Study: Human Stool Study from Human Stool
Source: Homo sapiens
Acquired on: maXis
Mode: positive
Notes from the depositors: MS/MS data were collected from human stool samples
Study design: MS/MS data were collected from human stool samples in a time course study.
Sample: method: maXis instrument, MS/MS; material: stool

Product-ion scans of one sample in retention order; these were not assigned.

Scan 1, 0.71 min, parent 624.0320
622.029 [100.0] 540.007 [15.3] 477.988 [5.5] 558.014 [4.4] 393.972 [3.4] 624.033 [3.0]

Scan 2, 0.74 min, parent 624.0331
622.030 [100.0] 540.006 [12.6] 477.989 [6.0] 558.015 [5.3] 393.970 [4.3] 475.992 [4.3] 415.973 [3.7] 455.986 [3.6]

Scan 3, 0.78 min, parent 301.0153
186.089 [100.0] 221.058 [55.3] 185.082 [48.5] 108.068 [23.9] 223.057 [19.3] 204.032 [13.9] 107.060 [13.3] 222.061 [10.9] 169.063 [9.1] 187.091 [8.8] 219.042 [8.4] 159.080 [6.7] 206.027 [5.5] 220.048 [3.6] 184.073 [3.3] 170.069 [3.1]

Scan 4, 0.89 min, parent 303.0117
186.089 [100.0] 185.082 [45.4] 221.058 [43.3] 108.067 [28.2] 223.057 [22.3] 107.060 [17.3] 187.094 [14.6] 204.033 [11.5] 169.065 [11.4] 219.040 [10.7] 185.162 [9.8] 206.029 [9.3] 222.059 [8.4] 109.069 [8.4] 168.055 [8.2] 159.077 [7.2] 159.114 [6.1] 170.072 [4.4] 126.151 [4.3] 133.078 [3.9] 221.099 [3.9] 89.894 [3.8]

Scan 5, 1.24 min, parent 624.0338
622.029 [100.0] 540.004 [12.3] 477.987 [5.4] 475.991 [4.2] 558.017 [4.2] 455.987 [3.7] 624.034 [3.3] 393.970 [3.1]

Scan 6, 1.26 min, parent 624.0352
622.029 [100.0] 540.005 [19.3] 558.016 [7.8] 477.990 [6.4] 455.988 [5.6] 475.993 [5.1] 413.978 [4.4] 393.973 [3.4] 624.035 [3.3]

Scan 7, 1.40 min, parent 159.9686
144.081 [100.0] 143.071 [55.2] 115.053 [35.9] 145.086 [27.2] 155.060 [27.1] 128.064 [19.1] 117.065 [17.6] 145.059 [16.4] 142.063 [15.9] 141.061 [13.2] 143.115 [12.7] 98.963 [11.8] 116.060 [11.7] 132.075 [9.8] 103.054 [9.1] 128.046 [9.1] 141.912 [8.8] 97.990 [8.5] 102.045 [8.3] 59.935 [8.1] 112.109 [8.0] 156.070 [8.0]

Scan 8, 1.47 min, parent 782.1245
144.080 [100.0] 622.028 [18.2] 161.106 [15.5] 145.083 [14.4] 162.112 [3.4]

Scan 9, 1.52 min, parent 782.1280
144.080 [100.0] 161.108 [26.9] 622.026 [14.9] 145.085 [14.7] 162.109 [4.3]

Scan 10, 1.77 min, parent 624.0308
622.029 [100.0] 540.006 [13.9] 477.988 [5.6] 393.971 [4.2] 558.017 [4.0] 455.988 [3.9] 624.036 [3.7] 475.994 [3.3] 413.974 [3.2]

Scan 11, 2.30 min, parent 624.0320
622.029 [100.0] 540.006 [15.4] 477.988 [6.8] 475.992 [4.6] 558.014 [4.1] 393.970 [3.9]

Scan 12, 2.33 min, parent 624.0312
622.029 [100.0] 540.005 [14.4] 477.987 [6.2] 558.018 [5.5] 475.994 [3.5] 455.986 [3.0]

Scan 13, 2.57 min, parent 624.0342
622.029 [100.0] 540.006 [15.4] 558.018 [6.4] 477.988 [5.6] 475.990 [4.6] 455.988 [4.1] 624.033 [3.7] 393.970 [3.3] 413.976 [3.1]

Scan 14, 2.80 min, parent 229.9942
158.095 [100.0] 130.063 [26.6] 154.062 [21.0] 143.073 [20.1] 168.077 [17.0] 144.080 [16.4] 156.081 [13.2] 169.083 [12.4] 167.070 [10.8] 118.067 [10.4] 125.072 [10.3] 156.951 [8.5] 197.104 [8.3] 202.069 [8.1] 169.031 [7.9] 100.958 [7.4] 150.914 [7.4] 154.992 [7.4] 146.058 [7.3] 115.050 [7.1] 172.070 [6.8] 178.038 [6.7]

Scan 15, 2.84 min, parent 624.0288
622.030 [100.0] 540.004 [12.0] 477.987 [6.2] 558.016 [5.2] 393.971 [4.1] 475.991 [3.9] 455.987 [3.9] 624.038 [3.8]

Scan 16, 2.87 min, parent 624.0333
622.029 [100.0] 540.006 [14.9] 477.987 [7.9] 558.017 [5.3] 475.991 [5.0] 455.987 [4.3] 393.972 [4.3] 624.034 [4.1] 331.955 [3.8]

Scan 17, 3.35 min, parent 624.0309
622.030 [100.0] 540.006 [13.2] 477.988 [5.1] 558.014 [4.5] 475.994 [4.2] 393.972 [3.8]

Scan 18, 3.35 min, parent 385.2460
385.247 [100.0] 143.117 [15.0] 136.073 [10.8] 229.159 [10.7] 213.123 [9.2] 120.081 [9.1] 208.175 [9.1] 246.058 [9.1] 98.974 [8.9] 164.095 [8.8] 256.029 [8.3] 370.173 [7.9] 215.130 [7.7] 266.029 [7.7] 269.078 [7.7] 289.172 [7.6] 101.078 [7.4] 97.105 [7.3] 189.108 [7.3] 110.020 [7.1] 182.084 [7.1] 188.101 [7.1]

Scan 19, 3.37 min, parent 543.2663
279.134 [100.0] 280.139 [21.6] 110.071 [20.5] 336.201 [17.3] 510.189 [17.3] 439.158 [15.1] 195.087 [13.8] 324.132 [8.7] 322.151 [6.8] 237.134 [6.7] 294.155 [6.6] 421.138 [6.5] 393.224 [6.2] 440.153 [6.0] 265.126 [5.8] 522.268 [5.8] 302.103 [5.7] 138.064 [5.3] 292.212 [5.2] 337.206 [5.2] 171.150 [4.8] 183.150 [4.8]

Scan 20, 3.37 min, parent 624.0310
622.029 [100.0] 540.006 [17.2] 477.988 [6.5] 558.017 [5.2] 393.969 [4.3] 475.993 [3.7] 413.976 [3.5] 331.952 [3.2] 455.987 [3.1]

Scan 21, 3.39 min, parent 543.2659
279.134 [100.0] 439.158 [47.5] 110.071 [44.2] 336.203 [30.5] 280.134 [27.0] 195.090 [14.4] 324.132 [14.4] 510.197 [14.1] 111.073 [13.9] 155.078 [13.0] 215.135 [13.0] 197.124 [11.5] 318.194 [11.3] 122.069 [10.7] 171.150 [10.3] 302.094 [10.0] 179.092 [9.7] 182.080 [9.4] 522.250 [8.9] 323.157 [8.8] 322.148 [8.7] 304.994 [8.5]

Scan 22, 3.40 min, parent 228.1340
181.075 [100.0] 199.086 [65.4] 154.064 [59.2] 182.079 [11.7] 200.090 [9.5] 155.065 [7.0] 153.054 [6.7] 180.070 [6.3] 128.050 [5.8] 209.068 [5.0] 179.060 [4.2] 127.060 [3.8] 140.984 [3.6] 180.788 [3.6] 153.019 [3.5] 110.070 [3.1]

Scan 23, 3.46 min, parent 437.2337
437.234 [100.0] 145.100 [18.0] 223.092 [16.1] 349.164 [15.0] 327.161 [14.0] 183.126 [13.9] 256.127 [13.7] 207.137 [13.4] 345.656 [13.4] 186.126 [12.3] 248.101 [12.3] 299.160 [12.1] 305.121 [12.1] 306.154 [12.1] 306.036 [11.8] 299.337 [11.6] 339.225 [11.6] 97.968 [11.5] 422.341 [11.5] 219.081 [11.3] 197.093 [11.1] 287.098 [11.1]

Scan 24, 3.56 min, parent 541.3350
229.153 [100.0] 157.133 [53.8] 339.200 [21.5] 209.090 [20.0] 313.195 [19.0] 185.127 [18.8] 210.090 [15.9] 242.142 [15.4] 159.078 [12.8] 186.132 [12.5] 253.128 [12.3] 523.717 [12.1] 370.990 [12.0] 155.993 [11.8] 387.698 [11.8] 279.132 [11.6] 377.971 [11.6] 479.187 [11.6] 217.044 [11.5] 230.905 [11.5] 264.006 [11.5] 295.159 [11.5]

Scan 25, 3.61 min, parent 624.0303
622.029 [100.0] 540.005 [15.8] 477.988 [7.2] 558.014 [5.0] 393.969 [4.0] 624.034 [3.8] 475.993 [3.7]

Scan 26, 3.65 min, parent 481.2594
481.262 [100.0] 136.077 [23.8] 250.159 [19.5] 358.985 [18.8] 407.117 [18.4] 129.100 [17.4] 156.010 [17.1] 169.069 [16.9] 183.077 [16.7] 460.738 [16.7] 340.978 [15.5] 361.987 [15.5] 350.224 [14.7] 287.034 [14.6] 251.147 [13.8] 185.165 [13.6] 159.110 [13.4] 180.003 [13.4] 233.155 [13.2] 118.086 [13.0] 144.077 [13.0] 313.083 [13.0]

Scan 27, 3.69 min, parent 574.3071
156.012 [100.0] 287.019 [51.1] 285.019 [20.5] 157.018 [20.4] 184.098 [20.4] 385.212 [20.4] 288.022 [19.1] 129.105 [16.6] 265.155 [16.5] 157.000 [15.8] 120.078 [14.5] 123.044 [14.5] 286.019 [14.5] 197.129 [13.6] 157.102 [13.4] 200.169 [12.6] 301.146 [12.6] 360.030 [12.4] 313.189 [12.1] 266.171 [12.0] 346.732 [12.0] 536.301 [12.0]

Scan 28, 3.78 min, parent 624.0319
622.029 [100.0] 540.005 [15.6] 477.989 [6.2] 558.015 [6.0] 475.992 [3.6] 393.969 [3.4] 541.008 [3.2]

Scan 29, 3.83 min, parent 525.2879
525.283 [100.0] 120.079 [36.0] 183.147 [22.7] 200.135 [21.8] 279.134 [21.0] 432.756 [19.9] 325.238 [19.5] 200.083 [16.5] 402.722 [16.5] 135.123 [16.1] 299.142 [16.1] 510.298 [16.1] 199.077 [15.5] 364.218 [15.3] 399.843 [15.3] 229.116 [15.0] 143.121 [14.6] 238.081 [14.6] 265.245 [14.6] 363.190 [14.6] 66.008 [14.4] 140.041 [14.4]

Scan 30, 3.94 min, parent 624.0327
622.029 [100.0] 540.006 [16.8] 477.989 [6.8] 558.017 [4.9] 475.993 [4.6] 393.971 [4.3] 624.033 [3.5] 455.986 [3.1] 415.972 [3.1]

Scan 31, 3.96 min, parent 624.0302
622.029 [100.0] 540.006 [12.0] 477.989 [6.8] 558.018 [4.2] 624.035 [3.7] 475.995 [3.1]

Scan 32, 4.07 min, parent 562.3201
215.138 [100.0] 185.093 [37.1] 167.120 [25.2] 157.098 [22.1] 187.112 [21.4] 201.126 [17.7] 296.093 [17.3] 429.022 [16.7] 525.689 [16.1] 123.053 [15.8] 229.155 [15.6] 302.165 [15.4] 191.119 [15.0] 234.166 [14.6] 244.122 [14.6] 393.694 [14.4] 449.248 [14.4] 451.273 [14.2] 187.145 [14.0] 196.127 [13.8] 253.143 [13.8] 237.080 [13.7]

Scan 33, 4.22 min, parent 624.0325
622.028 [100.0] 540.004 [14.9] 558.016 [6.5] 393.969 [5.8] 477.989 [5.6] 475.996 [4.4] 455.988 [3.9]

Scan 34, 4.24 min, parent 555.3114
229.153 [100.0] 230.155 [18.2] 215.134 [12.5] 129.103 [11.1] 167.090 [10.7] 173.129 [10.3] 301.153 [9.8] 217.120 [9.6] 284.128 [9.4] 227.173 [8.9] 413.179 [8.9] 483.254 [8.7] 541.217 [8.7] 186.106 [8.6] 216.134 [8.5] 156.079 [8.3] 233.132 [8.3] 227.103 [8.2] 101.076 [8.1] 348.166 [8.1] 325.204 [8.0] 226.115 [7.9]

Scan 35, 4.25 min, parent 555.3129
229.154 [100.0] 230.158 [37.4] 227.181 [12.9] 185.169 [11.9] 200.142 [11.6] 315.167 [11.5] 127.086 [10.8] 240.136 [10.5] 239.154 [10.4] 132.102 [10.3] 330.209 [10.3] 199.180 [10.1] 183.082 [10.0] 412.191 [9.6] 295.143 [9.5] 395.169 [9.4] 155.079 [9.0] 231.158 [8.8] 262.194 [8.8] 370.760 [8.8] 258.108 [8.7] 211.073 [8.6]

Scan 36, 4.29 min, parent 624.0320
622.030 [100.0] 540.007 [13.6] 477.992 [6.6] 558.015 [5.4] 393.970 [3.4] 475.994 [3.3] 541.007 [3.1]

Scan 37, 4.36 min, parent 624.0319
622.028 [100.0] 540.004 [12.6] 477.988 [5.4] 558.017 [4.9] 415.974 [3.7] 393.969 [3.0]

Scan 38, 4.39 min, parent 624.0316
622.029 [100.0] 540.007 [12.6] 477.989 [6.1] 558.015 [4.5] 393.971 [4.1] 455.988 [3.2] 624.035 [3.1]

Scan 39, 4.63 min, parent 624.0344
622.030 [100.0] 540.006 [16.8] 477.991 [6.8] 558.015 [5.1] 393.970 [3.9] 455.987 [3.9] 413.976 [3.8] 624.034 [3.1] 475.990 [3.1] 331.953 [3.0]

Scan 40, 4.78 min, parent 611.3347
345.179 [100.0] 344.172 [69.2] 608.810 [69.2] 470.259 [62.2] 136.075 [61.6] 586.804 [61.1] 608.305 [61.1] 343.162 [55.7] 445.259 [51.4] 486.257 [50.3] 437.235 [49.7] 156.077 [49.2] 177.113 [47.6] 609.317 [47.0] 159.089 [45.4] 393.199 [44.9] 137.061 [44.3] 296.203 [44.3] 349.183 [43.2] 487.264 [42.7] 565.303 [42.7] 560.435 [41.6]

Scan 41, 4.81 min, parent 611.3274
611.329 [100.0] 345.185 [72.3] 609.330 [36.6] 343.169 [31.0] 344.162 [25.3] 486.256 [24.6] 470.263 [24.4] 143.117 [20.9] 346.176 [20.5] 608.820 [20.1] 160.074 [19.1] 159.085 [18.3] 437.225 [17.5] 393.203 [17.3] 152.103 [17.2] 532.575 [17.2] 338.048 [16.4] 419.243 [15.4] 251.082 [15.2] 421.186 [15.0] 522.880 [15.0] 575.046 [14.8]

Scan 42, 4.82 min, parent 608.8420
470.265 [100.0] 486.252 [94.3] 345.179 [69.5] 120.075 [38.9] 136.077 [34.4] 607.254 [33.5] 344.163 [32.3] 133.087 [31.7] 471.333 [31.7] 221.122 [31.4] 593.319 [31.4] 187.106 [30.8] 471.263 [29.3] 261.130 [26.0] 485.236 [25.8] 155.077 [24.5] 217.095 [24.0] 343.162 [24.0] 588.292 [23.4] 592.295 [23.1] 153.080 [22.5] 210.083 [22.5]

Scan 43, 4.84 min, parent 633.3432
633.337 [100.0] 437.246 [37.2] 133.086 [31.3] 630.831 [30.2] 630.323 [27.0] 227.100 [23.0] 492.236 [23.0] 369.140 [18.3] 393.200 [18.1] 302.127 [16.5] 450.695 [15.8] 120.076 [15.6] 343.174 [15.6] 214.120 [15.4] 323.148 [15.4] 418.710 [15.2] 259.107 [15.0] 337.209 [15.0] 348.775 [15.0] 427.349 [15.0] 216.108 [14.8] 423.033 [14.8]

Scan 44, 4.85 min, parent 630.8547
393.210 [100.0] 608.333 [81.0] 127.052 [66.7] 229.161 [64.6] 569.288 [63.3] 133.084 [55.8] 261.133 [55.1] 192.996 [52.4] 130.070 [51.7] 427.349 [51.7] 403.676 [51.0] 557.282 [50.3] 320.823 [49.6] 207.112 [49.0] 400.129 [49.0] 349.120 [48.3] 455.743 [48.3] 169.134 [47.6] 217.107 [47.6] 367.107 [47.6] 530.197 [47.6] 391.096 [46.9]

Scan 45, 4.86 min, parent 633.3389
633.338 [100.0] 630.837 [48.5] 630.331 [27.2] 393.211 [17.6] 156.076 [16.5] 305.148 [15.5] 180.098 [14.9] 133.086 [14.5] 244.121 [13.0] 287.158 [12.8] 231.174 [12.4] 215.138 [12.3] 233.161 [11.4] 631.474 [11.4] 509.265 [11.0] 437.227 [10.7] 350.186 [10.6] 221.122 [10.5] 349.192 [10.5] 359.254 [10.0] 450.999 [10.0] 606.804 [10.0]

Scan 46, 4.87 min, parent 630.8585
300.172 [100.0] 393.215 [87.3] 229.155 [76.9] 239.147 [62.4] 265.130 [62.4] 177.112 [61.3] 180.105 [60.7] 133.083 [59.0] 187.145 [57.2] 349.184 [55.5] 554.241 [55.5] 242.975 [52.0] 331.178 [50.9] 474.234 [49.7] 487.699 [46.2] 525.291 [46.2] 331.230 [45.7] 255.143 [45.1] 394.752 [44.5] 171.118 [43.9] 245.977 [43.4] 185.060 [42.8]

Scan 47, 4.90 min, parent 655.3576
655.349 [100.0] 652.341 [28.6] 177.110 [16.3] 133.085 [15.8] 375.200 [11.9] 136.076 [11.7] 159.092 [11.1] 349.182 [10.4] 393.214 [10.2] 534.839 [9.6] 556.536 [9.5] 652.839 [9.2] 165.067 [9.1] 217.106 [8.5] 437.238 [8.5] 561.791 [8.5] 98.061 [8.4] 261.135 [8.3] 397.014 [8.3] 477.220 [8.2] 532.868 [8.2] 552.735 [8.2]

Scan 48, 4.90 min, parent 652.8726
133.084 [100.0] 393.203 [92.9] 111.043 [89.4] 437.232 [87.2] 331.170 [75.2] 630.326 [74.5] 339.073 [71.0] 349.180 [70.2] 229.151 [66.7] 364.153 [64.5] 419.259 [62.4] 574.322 [62.4] 371.162 [57.5] 373.114 [56.1] 412.195 [56.1] 495.212 [55.3] 283.158 [53.9] 276.095 [53.2] 327.202 [51.8] 512.938 [51.8] 228.111 [50.4] 332.194 [49.0]

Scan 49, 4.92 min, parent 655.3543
655.349 [100.0] 652.352 [21.7] 133.087 [17.3] 340.069 [12.7] 233.070 [12.0] 437.237 [11.9] 215.144 [11.0] 525.288 [10.7] 653.345 [10.0] 482.200 [9.7] 652.845 [9.6] 229.152 [9.1] 221.086 [8.8] 212.101 [8.7] 278.117 [8.6] 463.165 [8.4] 349.179 [8.3] 199.124 [8.0] 569.322 [8.0] 228.132 [7.9] 533.993 [7.8] 603.271 [7.5]

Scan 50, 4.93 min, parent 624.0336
622.029 [100.0] 540.005 [13.7] 477.991 [6.4] 558.013 [5.6] 475.992 [4.8] 393.971 [3.7] 455.987 [3.5] 624.031 [3.2]

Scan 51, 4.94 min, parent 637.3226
344.172 [100.0] 343.165 [33.3] 345.176 [25.2] 637.324 [18.5] 512.238 [17.1] 469.257 [14.2] 470.260 [9.6] 513.242 [7.2] 346.177 [4.1] 495.215 [3.9] 277.153 [3.5] 334.095 [3.5] 396.232 [3.5] 271.140 [3.5] 349.143 [3.5] 471.266 [3.5] 510.209 [3.4] 212.123 [3.3] 343.255 [3.1] 370.359 [3.0]

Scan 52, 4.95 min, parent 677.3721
677.368 [100.0] 674.349 [34.3] 674.865 [27.2] 133.084 [19.9] 177.112 [17.9] 675.359 [16.9] 405.191 [14.3] 481.267 [13.5] 261.128 [11.8] 647.534 [11.4] 416.220 [10.9] 375.189 [10.5] 302.155 [10.3] 328.213 [10.3] 437.238 [10.1] 124.993 [10.0] 239.154 [10.0] 369.996 [9.9] 274.087 [9.7] 434.508 [9.6] 564.013 [9.5] 261.159 [9.4]

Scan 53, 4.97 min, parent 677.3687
677.367 [100.0] 674.851 [23.1] 393.212 [18.6] 133.085 [16.6] 437.229 [15.5] 177.106 [15.1] 674.859 [14.7] 305.154 [14.3] 217.108 [14.1] 675.354 [13.5] 525.285 [13.4] 674.362 [12.9] 341.182 [11.5] 481.248 [11.5] 438.233 [11.2] 136.075 [10.5] 261.127 [9.7] 572.251 [9.0] 515.751 [8.8] 306.151 [8.7] 232.094 [8.3] 525.393 [8.2]

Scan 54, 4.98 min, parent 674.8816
437.234 [100.0] 133.085 [81.4] 137.058 [64.4] 305.154 [52.1] 155.069 [48.5] 249.161 [48.5] 438.238 [46.9] 331.171 [44.8] 393.210 [44.8] 583.893 [44.8] 124.081 [44.3] 229.160 [44.3] 261.133 [44.3] 201.251 [43.8] 635.626 [43.8] 503.251 [41.2] 358.155 [39.7] 281.032 [39.2] 421.448 [38.7] 482.262 [38.1] 615.264 [38.1] 126.055 [37.1]

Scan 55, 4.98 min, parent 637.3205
344.172 [100.0] 637.323 [52.0] 343.163 [42.2] 345.179 [23.3] 120.082 [13.9] 469.256 [12.8] 211.131 [11.3] 512.235 [11.2] 346.178 [10.5] 228.129 [10.4] 392.193 [10.4] 167.096 [9.3] 469.331 [9.3] 470.261 [9.1] 513.231 [9.1] 271.137 [8.7] 507.268 [8.7] 385.202 [8.6] 403.126 [8.5] 348.196 [8.3] 455.056 [8.2] 255.095 [8.1]

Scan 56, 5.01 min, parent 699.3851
699.377 [100.0] 133.085 [32.1] 696.363 [28.5] 393.205 [14.7] 697.862 [12.6] 696.875 [12.2] 263.134 [10.5] 697.365 [9.8] 163.076 [9.7] 577.236 [9.4] 569.525 [9.2] 512.717 [8.8] 355.665 [8.6] 569.326 [8.4] 522.426 [8.0] 95.051 [7.9] 155.081 [7.9] 564.281 [7.9] 621.146 [7.9] 388.082 [7.8] 533.176 [7.8] 541.659 [7.8]

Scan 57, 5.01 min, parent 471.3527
345.179 [100.0] 199.179 [63.9] 227.175 [45.5] 346.180 [32.4] 166.088 [30.0] 245.186 [21.3] 180.103 [18.4] 178.090 [15.4] 138.090 [14.9] 285.154 [14.3] 133.100 [14.0] 126.094 [12.7] 243.120 [12.5] 335.118 [12.5] 199.079 [11.8] 170.084 [11.6] 233.065 [11.6] 132.105 [11.2] 134.095 [10.8] 168.037 [10.8] 343.070 [10.8] 115.051 [10.6]

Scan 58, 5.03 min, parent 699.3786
699.380 [100.0] 697.361 [30.3] 696.369 [29.8] 129.068 [15.7] 696.868 [15.7] 111.044 [12.8] 563.592 [12.8] 481.254 [12.4] 177.111 [11.5] 394.213 [11.0] 287.148 [10.6] 569.333 [9.7] 133.089 [9.5] 478.719 [9.4] 607.276 [9.4] 405.715 [9.3] 437.228 [9.2] 253.063 [8.9] 349.188 [8.8] 151.095 [8.6] 166.095 [8.5] 246.102 [8.5]

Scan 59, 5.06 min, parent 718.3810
120.080 [100.0] 133.082 [90.0] 718.377 [82.5] 656.834 [76.0] 363.194 [69.0] 305.159 [65.5] 712.373 [62.0] 116.073 [59.5] 331.174 [56.5] 289.160 [55.0] 255.117 [54.5] 261.128 [51.5] 263.143 [51.0] 264.133 [49.5] 437.234 [48.5] 226.115 [47.5] 199.096 [46.5] 614.330 [46.0] 438.240 [44.5] 339.190 [43.5] 671.411 [43.0] 548.644 [42.5]

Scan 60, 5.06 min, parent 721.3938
721.391 [100.0] 718.369 [30.8] 183.148 [26.4] 195.110 [22.9] 719.399 [16.4] 126.053 [14.5] 120.082 [13.3] 261.123 [12.5] 349.189 [12.1] 99.044 [11.4] 133.087 [11.4] 309.192 [11.3] 229.047 [10.5] 211.141 [10.3] 226.115 [10.3] 655.830 [10.3] 177.112 [10.2] 363.202 [10.2] 393.104 [10.1] 545.287 [9.9] 239.144 [9.6] 201.087 [9.5]

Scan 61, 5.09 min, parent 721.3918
721.393 [100.0] 126.054 [37.3] 133.086 [26.9] 718.379 [21.9] 437.249 [18.7] 718.883 [14.6] 243.116 [13.5] 183.150 [12.8] 437.219 [12.1] 120.080 [12.0] 98.060 [11.8] 137.061 [11.8] 177.113 [11.8] 155.070 [11.7] 535.289 [11.3] 719.391 [11.0] 187.101 [10.9] 712.373 [10.8] 175.094 [10.5] 373.176 [10.4] 393.208 [10.3] 167.118 [10.1]

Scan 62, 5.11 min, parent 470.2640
345.181 [100.0] 470.260 [38.9] 166.087 [17.2] 346.182 [14.7] 180.099 [11.4] 285.166 [11.0] 187.105 [9.9] 344.168 [9.9] 197.129 [8.8] 199.176 [8.6] 286.177 [7.6] 344.194 [7.6] 194.076 [7.3] 112.073 [7.1] 272.151 [7.0] 126.093 [6.2] 299.134 [6.1] 253.155 [5.8] 331.222 [5.8] 299.094 [5.7] 429.109 [5.5] 278.143 [5.3]

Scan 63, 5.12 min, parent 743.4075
743.403 [100.0] 740.402 [16.7] 133.085 [16.0] 525.292 [13.5] 437.224 [13.0] 177.111 [12.9] 243.123 [11.2] 199.091 [10.4] 632.473 [9.4] 740.894 [9.3] 459.557 [8.7] 486.764 [8.7] 542.196 [8.7] 481.266 [8.6] 155.064 [8.5] 548.355 [8.5] 569.352 [8.5] 261.133 [8.2] 315.098 [8.2] 685.848 [7.9] 461.767 [7.8] 640.788 [7.8]
